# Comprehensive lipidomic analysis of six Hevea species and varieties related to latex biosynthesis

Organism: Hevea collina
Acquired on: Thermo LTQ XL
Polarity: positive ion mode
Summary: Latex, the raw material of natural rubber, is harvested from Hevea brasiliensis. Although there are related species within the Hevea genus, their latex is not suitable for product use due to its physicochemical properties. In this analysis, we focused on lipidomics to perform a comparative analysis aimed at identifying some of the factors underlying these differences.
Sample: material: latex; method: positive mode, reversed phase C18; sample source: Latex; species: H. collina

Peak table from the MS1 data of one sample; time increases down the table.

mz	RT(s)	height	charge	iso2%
397.4	1413	2.5e4	-	-
950.8	1413	1.8e4	-	-
853.6	1413	1.8e4	-	-
966.8	1413	1.2e4	-	-
858.7	1417	6.4e4	1	-
863.7	1420	7.1e4	1	-
818.7	1420	4.3e4	1	-
886.7	1420	4.2e4	1	-
907.7	1420	3.8e4	-	-
846.7	1420	3.4e4	1	-
879.6	1420	2.6e4	-	-
741.7	1420	2.3e4	1	-
952.7	1420	2.3e4	-	-
884.7	1436	4.5e4	1	-
906.7	1436	3.4e4	1	20
922.7	1436	1.4e4	-	-
699.6	1440	7.6e4	1	-
755.6	1444	1.4e4	-	-
701.6	1453	3.3e4	1	-
697.2	1453	1.2e4	-	-
863.7	1457	2.2e4	-	-
858.7	1457	1.5e4	-	-
791.2	1461	2.7e4	1	-
980.7	1465	3.7e5	-	-
936.7	1465	3.7e5	-	-
952.7	1465	1.4e5	-	-
1056.3	1465	1.2e4	-	-
865.7	1469	1.2e5	1	12
860.7	1469	1.0e5	1	22
888.8	1469	6.9e4	1	15
840.7	1469	5.0e4	1	-
1038.8	1469	3.4e4	-	-
796.6	1469	3.3e4	-	-
881.7	1469	3.0e4	1	-
812.7	1469	1.1e4	-	-
935.7	1473	4.7e6	1	22
952.7	1473	1.1e6	1	21
957.7	1473	7.5e5	1	21
982.8	1473	5.2e5	1	-
973.7	1473	4.9e5	-	-
291.2	1473	1.6e5	1	-
627.5	1473	1.3e5	1	-
975.7	1473	1.3e5	1	-
655.5	1473	8.6e4	1	-
397.4	1473	3.7e4	-	-
1042.7	1473	2.9e4	1	-
1015.6	1473	2.5e4	1	-
935.5	1473	1.1e4	-	-
980.8	1476	1.8e6	-	-
751.6	1476	4.0e4	-	-
750.6	1476	3.9e4	-	-
768.7	1476	3.0e4	-	-
1040.8	1476	1.8e4	-	-
718.6	1480	2.2e4	-	-
690.6	1480	1.3e4	-	-
951.7	1488	2.0e5	-	-
881.7	1488	3.1e4	-	-
1062.9	1488	2.3e4	-	-
926.7	1488	2.1e4	1	-
975.7	1488	1.8e4	1	-
1017.8	1488	1.3e4	-	-
993.7	1488	1.1e4	-	-
994.8	1492	3.8e5	1	24
971.7	1492	1.2e5	1	-
987.7	1492	1.0e5	1	-
1036.8	1492	3.0e4	-	-
968.7	1496	2.4e4	-	-
907.7	1501	1.8e5	1	19
961.7	1501	9.9e4	-	-
1006.8	1501	6.6e4	-	-
886.8	1501	4.6e4	1	-
929.7	1501	3.1e4	1	-
1129.3	1501	3.1e4	-	-
925.7	1501	2.9e4	-	-
715.2	1501	2.1e4	-	-
807.2	1501	1.9e4	1	-
999.7	1501	1.7e4	1	-
792.2	1501	1.4e4	-	-
1060.8	1501	1.4e4	-	-
697.2	1501	1.2e4	-	-
963.7	1505	3.7e5	-	-
1008.7	1505	1.5e5	1	24
1003.3	1505	1.9e4	1	-
883.3	1505	1.8e4	-	-
933.7	1512	6.5e5	1	-
964.7	1519	7.9e7	1	8
980.8	1519	4.0e7	1	24
1008.8	1519	1.5e7	1	25
985.7	1519	4.1e6	1	22
291.2	1519	3.6e6	1	-
1001.7	1519	1.8e6	1	24
963.6	1519	5.8e5	1	-
964.1	1519	5.7e5	1	-
964.2	1519	4.4e5	1	-
964.4	1519	4.3e5	1	-
964.1	1519	4.2e5	1	-
964.5	1519	4.1e5	1	-
963.5	1519	4.0e5	1	-
964.3	1519	3.2e5	1	-
1129.9	1519	3.2e5	-	-
1066.8	1519	3.2e5	1	-
964.5	1519	3.2e5	-	-
963.5	1519	3.1e5	1	-
964.9	1519	2.8e5	-	-
965.0	1519	2.5e5	-	-
963.4	1519	2.4e5	-	-
241.2	1519	2.4e5	-	-
963.4	1519	2.1e5	-	-
963.3	1519	2.1e5	-	-
963.3	1519	1.8e5	-	-
963.2	1519	1.8e5	-	-
963.3	1519	1.6e5	-	-
1106.7	1519	1.6e5	-	-
245.2	1519	1.6e5	-	-
981.0	1519	1.5e5	-	-
963.1	1519	1.5e5	-	-
963.1	1519	1.5e5	-	-
981.1	1519	1.0e5	-	-
655.5	1522	3.5e6	1	10
963.9	1522	7.7e5	1	-
963.6	1522	6.3e5	1	-
963.6	1522	5.5e5	1	-
964.6	1522	5.3e5	1	-
963.5	1522	4.9e5	1	-
964.6	1522	4.5e5	1	-
964.9	1522	4.4e5	1	-
963.6	1522	4.4e5	1	-
964.5	1522	3.9e5	1	-
964.5	1522	3.8e5	1	-
240.9	1522	3.8e5	-	-
964.4	1522	3.4e5	-	-
964.4	1522	3.0e5	-	-
964.9	1522	2.9e5	-	-
965.0	1522	2.6e5	-	-
980.6	1522	2.4e5	1	-
980.9	1522	2.3e5	-	-
980.8	1522	2.2e5	-	-
963.3	1522	1.9e5	-	-
980.9	1522	1.8e5	-	-
980.6	1522	1.7e5	1	-
980.9	1522	1.7e5	-	-
963.1	1522	1.6e5	-	-
963.2	1522	1.6e5	-	-
963.0	1522	1.5e5	-	-
1021.8	1522	1.4e5	-	-
673.5	1522	1.3e5	-	-
1038.8	1522	1.2e5	-	-
962.9	1522	1.1e5	-	-
964.7	1525	4.9e7	1	14
980.8	1525	2.2e7	1	-
1007.8	1525	1.9e5	-	-
1037.8	1525	1.0e5	-	-
1044.7	1525	8.8e4	-	-
963.7	1529	4.2e7	1	-
977.7	1529	7.3e6	1	-
692.6	1529	9.3e4	-	-
921.7	1532	3.1e5	1	-
669.5	1532	1.4e5	1	-
244.4	1532	5.3e4	-	-
1022.8	1535	2.6e6	1	26
994.8	1535	1.4e6	1	22
999.7	1535	1.2e6	1	-
1015.7	1535	6.0e5	1	-
883.7	1535	1.6e5	1	-
938.7	1535	6.3e4	-	-
977.7	1538	1.2e7	-	-
964.7	1538	6.7e6	-	-
909.7	1538	6.3e5	1	20
926.7	1538	1.4e5	1	-
905.7	1538	1.2e5	1	-
935.7	1544	3.7e6	1	22
952.8	1544	1.0e6	1	25
957.7	1544	3.9e5	1	16
628.5	1544	5.9e4	-	-
669.5	1544	4.3e4	-	-
993.8	1547	1.4e6	-	-
1036.8	1547	1.1e6	1	26
1013.7	1547	4.6e5	1	-
1029.7	1547	3.1e5	1	28
973.7	1547	2.1e5	1	-
734.6	1547	7.9e4	-	-
706.6	1547	7.5e4	1	-
429.3	1547	5.6e4	-	-
991.8	1547	4.0e4	1	-
1035.8	1550	2.6e4	-	-
923.7	1554	7.2e4	-	-
1058.7	1554	4.4e4	1	-
1006.8	1558	2.2e6	1	-
1027.8	1558	2.7e5	1	-
951.7	1558	9.6e4	-	-
1050.8	1561	6.1e5	1	25
949.7	1561	5.3e5	-	-
1043.7	1561	2.0e5	1	-
881.7	1561	1.5e5	1	20
1277.4	1561	5.5e4	-	-
898.7	1561	4.0e4	1	-
683.5	1561	3.5e4	-	-
894.8	1561	2.1e4	-	-
305.3	1564	1.2e5	-	-
907.7	1568	6.7e5	1	-
